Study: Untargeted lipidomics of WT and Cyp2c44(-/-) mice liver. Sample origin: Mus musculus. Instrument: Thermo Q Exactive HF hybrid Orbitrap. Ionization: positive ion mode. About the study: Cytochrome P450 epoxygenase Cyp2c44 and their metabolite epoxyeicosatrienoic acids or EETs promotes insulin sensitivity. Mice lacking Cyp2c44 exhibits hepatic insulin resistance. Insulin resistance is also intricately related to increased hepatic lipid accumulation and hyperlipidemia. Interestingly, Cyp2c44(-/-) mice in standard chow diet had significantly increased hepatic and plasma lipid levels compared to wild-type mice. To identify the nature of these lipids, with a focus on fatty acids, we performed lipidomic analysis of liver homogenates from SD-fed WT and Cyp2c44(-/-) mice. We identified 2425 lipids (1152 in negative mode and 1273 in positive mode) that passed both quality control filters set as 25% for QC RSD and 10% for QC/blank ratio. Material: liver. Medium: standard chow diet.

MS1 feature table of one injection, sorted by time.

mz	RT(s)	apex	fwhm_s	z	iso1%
447.278	476	3.1e6	6	-	-
780.516	476	2.6e6	4	-	-
661.528	476	1.7e6	3	-	-
547.506	476	1.6e6	8	-	-
597.487	476	1.3e6	7	-	-
507.475	476	1.1e6	5	-	-
864.591	477	1.0e7	3	1	53
668.546	477	7.6e6	4	1	42
642.531	477	6.7e6	4	1	39
790.539	477	3.1e6	5	1	61
596.561	477	2.2e6	4	1	32
213.638	477	1.8e6	3	-	-
447.534	477	1.6e6	7	-	-
746.150	477	1.4e6	4	1	72
213.645	477	1.4e6	3	-	-
822.565	478	7.4e6	4	1	44
814.562	478	3.8e6	4	1	54
526.518	478	3.0e6	3	-	-
600.462	478	2.7e6	5	1	35
459.346	478	2.3e6	9	1	41
618.474	478	2.0e6	4	-	-
644.489	478	1.3e6	3	-	-
772.551	478	5.1e6	5	1	45
1560.095	478	4.7e6	4	1	83
782.500	478	3.9e6	5	1	44
698.454	478	3.8e6	4	1	43
1558.079	478	3.1e6	4	1	82
1582.080	478	2.9e6	4	1	97
681.428	478	1.9e6	4	1	61
663.418	478	1.5e6	4	-	-
1584.095	479	1.1e7	5	1	95
429.372	479	7.4e6	5	1	33
201.134	479	3.5e6	5	-	-
201.140	479	2.7e6	5	-	-
201.385	479	1.8e6	5	-	-
826.535	479	1.7e6	4	1	51
805.469	479	1.7e6	6	-	-
201.391	479	1.3e6	5	-	-
617.515	479	1.3e6	12	1	47
463.368	480	1.0e7	11	-	-
638.499	480	9.2e6	8	1	46
924.729	480	6.8e6	7	1	61
626.216	480	6.5e6	4	1	53
534.370	480	3.9e6	7	1	28
517.343	480	3.3e6	8	1	41
626.536	480	2.1e6	9	1	41
328.321	480	1.9e6	4	-	-
846.601	480	1.9e6	4	-	-
311.294	480	1.4e6	5	-	-
461.400	480	1.3e6	8	-	-
766.540	481	8.2e6	5	1	47
776.580	481	1.8e6	6	1	43
599.502	481	1.5e6	6	-	-
788.546	482	1.1e7	4	1	50
207.638	482	8.7e6	5	2	15
207.645	482	6.8e6	5	2	15
790.562	482	5.5e6	4	1	40
207.889	482	4.7e6	5	-	-
207.895	482	3.5e6	5	-	-
836.575	482	2.9e6	4	-	-
724.469	482	2.4e6	5	1	58
852.554	482	1.9e6	5	1	71
844.548	483	9.9e6	5	1	55
694.460	483	8.2e6	5	1	49
838.539	483	4.4e6	4	1	46
830.148	483	2.0e6	4	-	-
906.599	483	1.7e6	5	1	58
626.478	483	1.6e6	5	1	52
838.597	483	1.4e6	4	1	33
677.431	483	1.3e6	4	-	-
1592.066	484	6.5e6	4	1	105
736.491	484	5.0e6	5	1	48
623.505	484	3.8e6	5	-	-
880.585	484	3.0e6	4	-	-
840.590	484	2.5e6	4	1	57
652.551	484	2.5e6	11	1	37
883.535	484	2.3e6	3	1	41
848.543	484	1.5e6	4	-	-
768.555	485	1.1e7	4	1	48
1524.003	485	6.6e6	4	1	87
938.745	485	4.5e6	6	1	66
926.577	485	3.7e6	4	1	54
1566.049	485	3.0e6	4	1	90
802.598	485	2.2e6	7	1	41
478.388	485	1.7e6	9	-	-
624.593	485	1.6e6	5	1	52
1542.050	486	6.1e6	3	1	98
1560.097	486	5.6e6	3	1	101
1584.097	486	4.6e6	4	1	90
590.480	486	3.8e6	4	1	33
640.493	486	2.9e6	2	1	40
602.477	486	2.4e6	10	1	44
816.551	486	2.3e6	3	-	-
1534.083	486	1.5e6	3	-	-
607.509	486	1.5e6	2	-	-
526.446	486	1.4e6	3	-	-
704.523	487	1.0e7	3	1	46
774.566	487	9.8e6	4	1	47
574.483	487	3.5e6	5	1	42
823.561	487	3.1e6	3	1	37
539.445	487	3.1e6	5	1	37
650.536	487	2.8e6	9	1	47
573.451	487	2.6e6	6	1	51
283.205	487	2.5e6	6	1	22
592.493	487	1.6e6	5	1	43
742.539	488	2.9e6	7	1	49
820.546	488	2.9e6	3	1	74
624.521	488	2.3e6	4	-	-
1550.018	488	1.8e6	3	1	116
842.591	488	1.2e6	6	-	-
1594.081	489	6.9e6	4	1	108
839.554	489	6.5e6	4	-	-
201.638	489	6.4e6	5	2	13
201.644	489	5.2e6	5	-	-
790.575	489	4.7e6	6	1	59
1576.031	489	3.4e6	3	-	-
201.889	489	3.3e6	5	-	-
201.895	489	2.6e6	5	-	-
462.146	489	1.8e6	6	1	37
752.524	489	1.3e6	4	-	-
826.595	490	6.4e6	6	1	52
1544.064	490	5.1e6	8	-	-
852.610	490	4.7e6	4	1	57
1568.063	490	3.9e6	8	1	86
882.600	490	3.0e6	6	1	67
1487.085	490	2.9e6	3	-	-
764.560	490	2.7e6	6	1	52
1548.092	490	2.3e6	6	1	92
678.510	490	2.2e6	7	1	45
807.643	490	1.7e6	4	-	-
828.556	490	1.5e6	4	-	-
1573.099	490	1.3e6	6	1	133
1512.096	490	1.0e7	5	1	97
429.372	490	6.3e6	5	1	32
1510.078	490	3.0e6	4	1	107
844.586	490	2.2e6	6	1	44
802.539	490	1.5e6	4	-	-
552.462	490	1.2e6	8	1	45
599.503	492	7.5e6	5	1	38
859.535	492	5.2e6	5	1	56
775.148	492	2.4e6	7	-	-
751.394	492	1.3e6	6	-	-
523.450	493	7.6e6	4	1	32
625.521	493	3.0e6	8	1	50
1518.049	493	2.3e6	7	1	101
885.552	493	2.2e6	6	1	62
578.478	493	1.6e6	6	1	38
267.210	493	1.3e6	5	-	-
1494.050	493	1.2e6	4	-	-
475.377	494	7.1e6	11	1	37
858.600	494	6.3e6	5	1	57
814.538	494	5.2e6	5	1	57
1520.063	494	4.2e6	4	1	81
816.591	494	3.9e6	4	1	54
279.232	494	1.4e6	6	-	-
760.203	495	6.0e6	5	-	-
761.202	495	5.0e6	4	1	74
654.510	495	4.9e6	4	1	45
1551.116	495	4.5e6	3	-	-
822.600	495	1.1e7	4	1	51
784.517	495	9.2e6	4	1	47
750.509	495	6.7e6	4	1	47
810.527	495	4.7e6	3	-	-
606.472	495	4.4e6	4	1	37
718.540	495	3.3e6	3	-	-
776.523	495	3.3e6	4	1	43
1576.126	495	3.0e6	4	1	87
1574.111	495	2.6e6	4	-	-
821.587	495	2.1e6	4	-	-
333.206	495	1.6e6	5	-	-
720.576	495	1.6e6	4	-	-
208.142	496	2.0e6	8	2	19
208.148	496	1.2e6	9	-	-
201.638	497	1.1e7	7	-	-
806.500	497	9.1e6	6	1	53
201.889	497	5.9e6	7	-	-
806.456	498	4.1e6	6	-	-
806.710	498	3.1e6	6	1	50
201.644	500	8.0e6	7	2	36
1550.111	500	5.7e6	4	1	90
1544.065	500	5.5e6	4	1	95
1570.081	500	5.4e6	4	1	84
201.895	500	4.0e6	7	2	35
1520.070	500	3.1e6	4	-	-
852.558	500	1.4e6	8	-	-
557.456	501	6.6e6	4	-	-
1576.126	501	5.2e6	5	1	77
714.507	501	4.3e6	5	1	54
780.553	501	4.1e6	3	1	56
902.576	501	3.5e6	3	1	61
878.577	501	3.2e6	4	1	55
604.494	501	2.4e6	4	-	-
718.541	501	2.2e6	4	-	-
489.393	501	2.0e6	4	-	-
285.221	501	1.8e6	4	-	-
269.226	501	1.4e6	3	-	-
538.554	501	1.2e6	3	-	-
1588.128	502	1.1e7	4	1	93
766.575	502	4.5e6	4	1	53
202.142	502	4.3e6	5	-	-
808.495	502	3.6e6	5	-	-
808.513	502	3.4e6	5	-	-
1522.079	502	2.9e6	4	-	-
300.987	502	2.9e6	5	-	-
202.393	502	2.1e6	5	-	-
823.594	502	1.6e6	3	-	-
808.167	502	1.3e6	6	-	-
1526.114	502	1.2e6	3	-	-
808.698	502	1.1e6	5	-	-
783.707	503	1.5e6	5	-	-
391.026	504	1.1e6	4	-	-
1572.099	506	9.5e6	4	1	104
816.592	506	4.0e6	4	1	49
1496.065	506	3.2e6	4	1	94
846.599	506	2.2e6	4	-	-
834.219	506	1.3e6	3	1	59
542.465	506	1.1e6	4	-	-
1528.033	507	6.1e6	5	1	96
536.164	507	5.9e6	4	1	51
1554.045	507	3.3e6	5	1	112
767.532	507	2.7e6	7	-	-
758.652	508	7.3e6	8	-	-
758.635	508	5.6e6	8	1	40
1578.143	508	4.1e6	4	1	97
758.675	508	3.4e6	7	-	-
1461.135	509	3.1e6	5	1	100
379.026	509	1.5e6	5	2	51
379.277	509	1.4e6	5	-	-
836.546	510	4.3e6	4	-	-
763.806	510	2.5e6	7	-	-
738.647	510	1.4e6	6	1	55
759.188	510	1.1e6	7	-	-
759.655	511	2.9e6	7	-	-
1423.074	512	4.5e6	4	1	98
1530.043	512	3.0e6	10	1	97
818.606	512	2.7e6	9	1	47
670.541	512	2.0e6	5	-	-
729.590	512	1.6e6	5	1	47
627.534	512	1.4e6	6	1	47
1525.097	514	1.0e7	6	1	49
1498.083	514	6.4e6	4	1	77
1555.150	514	3.5e6	5	1	97
1505.037	514	2.4e6	4	-	-
300.994	514	2.2e6	6	-	-
1553.138	514	1.1e6	5	-	-
1592.158	514	8.2e6	5	1	94
812.545	514	7.5e6	5	1	51
1506.046	514	6.2e6	4	1	79
1480.031	514	3.2e6	2	1	83
1533.064	514	2.5e6	6	-	-
1530.143	514	2.3e6	4	1	88
1504.130	514	1.3e6	7	-	-
1536.096	514	1.3e6	3	-	-
1574.111	515	9.7e6	3	1	87
1580.159	515	5.8e6	6	1	84
820.623	515	2.8e6	7	1	55
752.609	515	2.5e6	4	-	-
834.454	515	1.9e6	5	1	57
720.554	516	9.0e6	5	1	42
778.539	516	5.4e6	4	1	44
774.545	516	4.4e6	5	1	59
1587.202	516	4.0e6	4	1	102
600.498	516	3.4e6	6	1	49
880.590	516	1.7e6	4	1	58
804.592	516	1.1e6	6	-	-
1550.111	517	1.1e7	5	1	102
208.653	517	8.8e6	5	2	15
708.557	517	6.6e6	5	1	48
208.897	517	6.5e6	5	-	-
208.903	517	4.4e6	5	-	-
203.179	517	3.0e6	5	-	-
718.574	518	6.2e6	4	1	49
1432.034	518	5.1e6	4	1	94
1458.049	518	4.5e6	4	1	88
1482.048	518	3.9e6	5	1	91
692.560	518	3.6e6	4	1	53
806.608	518	3.4e6	4	1	55
606.509	518	3.2e6	4	1	52
267.210	518	2.6e6	5	1	18
285.221	518	2.3e6	5	-	-
550.628	518	2.0e6	3	-	-
1509.067	518	2.0e6	4	1	58
369.351	518	1.9e6	6	1	28
741.590	518	1.9e6	4	-	-
620.526	518	1.7e6	4	-	-
567.476	518	1.6e6	4	-	-
910.241	518	1.5e6	5	-	-
768.552	519	1.1e7	5	1	49
822.600	519	8.8e6	5	1	50
828.613	519	8.7e6	4	1	48
862.629	519	7.6e6	7	1	55
854.627	519	7.6e6	4	1	61
670.541	519	5.8e6	4	1	51
524.502	519	4.1e6	4	-	-
788.545	519	3.7e6	5	1	53
337.273	519	3.7e6	6	1	23
776.558	519	2.5e6	6	1	43
629.551	519	2.1e6	4	-	-
539.445	519	2.1e6	4	-	-
594.509	519	1.8e6	3	-	-
644.525	519	1.8e6	4	1	51
780.551	519	1.6e6	7	1	59
908.241	519	1.5e6	4	-	-
1502.115	519	1.4e6	10	-	-
780.590	519	1.2e6	4	-	-
750.544	520	9.2e6	6	1	40
1526.112	520	7.6e6	4	1	90
610.184	520	4.2e6	3	1	58
1582.173	520	4.0e6	8	1	84
556.493	520	3.2e6	4	-	-
918.608	520	2.4e6	4	-	-
1321.987	520	2.1e6	3	-	-
202.646	520	8.7e6	4	2	15
202.652	520	6.7e6	4	-	-
754.539	520	5.6e6	5	1	47
202.897	520	4.5e6	4	-	-
1560.130	520	3.3e6	4	1	88
202.903	520	3.2e6	4	-	-
1564.127	520	1.9e6	4	1	114
582.509	522	8.2e6	7	1	45
724.529	522	7.2e6	5	1	49
1596.189	522	5.9e6	4	1	77
818.569	522	3.3e6	5	1	51
723.512	522	2.3e6	4	-	-
1536.126	522	1.8e6	3	1	46
1510.116	522	1.8e6	4	1	107
1503.119	522	1.2e6	11	-	-
1423.028	523	1.1e7	4	1	107
1544.160	523	7.4e6	4	1	96
1484.101	523	2.7e6	4	-	-
1397.013	523	1.6e6	4	-	-
1449.045	523	1.1e6	5	1	97
1468.128	524	3.9e6	4	1	88
1584.094	525	6.0e6	4	1	93
1377.089	525	2.1e6	4	1	91
1403.104	526	1.8e6	4	-	-
820.622	527	9.4e6	5	1	54
1453.120	527	7.4e6	4	1	106
1560.094	527	3.7e6	4	1	94
787.536	527	2.3e6	4	-	-
786.997	527	2.3e6	6	-	-
1427.105	527	2.1e6	4	1	84
730.540	527	1.6e6	7	-	-
726.545	527	1.2e6	6	-	-
783.640	528	3.6e6	5	1	53
1598.204	528	3.2e6	4	1	54
520.508	528	2.9e6	4	1	34
781.135	528	2.4e6	4	-	-
786.196	528	2.2e6	6	3	220
792.127	528	2.1e6	4	-	-
1529.129	528	1.8e6	8	1	136
1435.074	528	1.7e6	3	1	93
667.530	528	1.6e6	4	1	56
564.535	528	1.5e6	5	1	27
782.127	528	1.1e6	4	-	-
1560.197	528	1.1e6	5	1	93
757.623	529	7.2e6	5	1	41
710.573	529	4.4e6	5	1	51
809.654	529	4.0e6	5	1	51
203.150	529	3.8e6	5	-	-
203.156	529	3.0e6	5	-	-
734.615	529	2.7e6	4	-	-
1499.152	529	2.4e6	4	1	92
203.401	529	2.0e6	5	-	-
851.635	529	1.5e6	8	-	-
203.407	529	1.5e6	4	-	-
1479.135	529	1.3e6	4	1	110
812.186	529	1.2e6	5	-	-
794.608	529	7.2e6	4	1	50
1486.082	529	4.4e6	4	1	83
888.648	529	3.8e6	4	1	59
1586.207	529	1.5e6	4	1	132
1592.159	529	1.5e6	5	1	84
806.571	530	9.4e6	7	1	51
790.561	530	3.5e6	4	1	58
684.203	530	3.1e6	4	1	58
1542.140	530	2.5e6	5	1	120
1568.158	530	1.9e6	6	1	107
822.638	531	7.1e6	4	1	50
1520.092	531	3.1e6	4	1	93
1518.145	531	2.9e6	4	1	89
1462.081	531	2.6e6	4	1	104
1204.776	531	1.6e6	4	1	61
1492.144	531	1.4e6	9	-	-
1550.112	531	1.3e6	4	1	106
804.627	532	9.2e6	4	1	47
1545.171	532	3.2e6	2	-	-
669.546	532	2.5e6	4	1	45
694.562	532	2.1e6	5	1	60
200.150	532	1.6e6	4	-	-
766.612	533	8.3e6	5	1	51
795.574	533	7.3e6	4	-	-
643.530	533	5.2e6	4	1	45
622.651	533	3.9e6	4	1	43
798.659	533	3.3e6	3	-	-
850.632	533	3.1e6	8	-	-
808.583	533	2.3e6	9	1	48
1526.112	533	2.0e6	4	1	97
1387.074	533	1.9e6	3	-	-
1413.088	533	1.3e6	4	1	95
